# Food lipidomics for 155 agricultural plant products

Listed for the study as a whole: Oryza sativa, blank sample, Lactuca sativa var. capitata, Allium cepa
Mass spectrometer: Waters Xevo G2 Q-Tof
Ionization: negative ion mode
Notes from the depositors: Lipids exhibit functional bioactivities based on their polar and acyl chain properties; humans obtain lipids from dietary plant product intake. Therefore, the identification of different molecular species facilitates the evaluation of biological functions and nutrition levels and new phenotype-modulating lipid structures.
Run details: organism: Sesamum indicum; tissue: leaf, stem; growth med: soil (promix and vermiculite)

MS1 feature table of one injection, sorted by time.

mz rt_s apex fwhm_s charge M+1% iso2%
109.037 520 4.2e2 4 - - -
182.841 521 1.6e2 6 - - -
111.008 521 1.5e2 2 - - -
136.052 521 2.6e2 3 - - -
144.922 521 3.1e2 2 - - -
123.055 521 2.8e2 4 - - -
144.881 522 3.6e2 2 - - -
183.011 522 2.2e2 2 - - -
255.823 522 2.4e2 2 - - -
573.536 522 1.6e2 2 - - -
187.942 523 2.8e2 3 - - -
1047.845 523 2.7e2 2 - - -
937.531 523 2.8e2 2 - - -
191.019 523 2.2e2 5 - - -
107.025 523 1.3e2 6 - - -
697.487 523 2.0e2 2 - - -
672.470 523 1.9e2 2 - - -
199.806 524 1.6e2 3 - - -
219.850 524 3.5e2 2 - - -
101.936 525 1.8e2 3 - - -
180.840 525 6.4e2 2 - - -
322.717 525 4.5e2 4 - - -
146.965 525 4.0e2 7 - - -
732.449 525 1.7e2 2 - - -
300.205 525 2.3e2 3 - - -
158.893 525 2.0e2 3 - - -
573.531 525 2.4e2 2 - - -
109.040 526 5.9e2 2 - - -
1048.841 526 2.3e2 2 - - -
299.203 526 7.0e2 12 - - -
197.811 526 3.9e2 3 - - -
101.932 526 3.2e2 2 - - -
142.883 526 2.1e2 4 - - -
195.813 526 3.6e2 1 - - -
159.979 526 2.8e2 1 - - -
1047.851 526 1.2e2 1 - - -
257.821 527 4.4e2 3 - - -
134.036 527 1.9e2 3 - - -
696.480 527 1.8e2 3 - - -
148.051 527 2.0e2 2 - - -
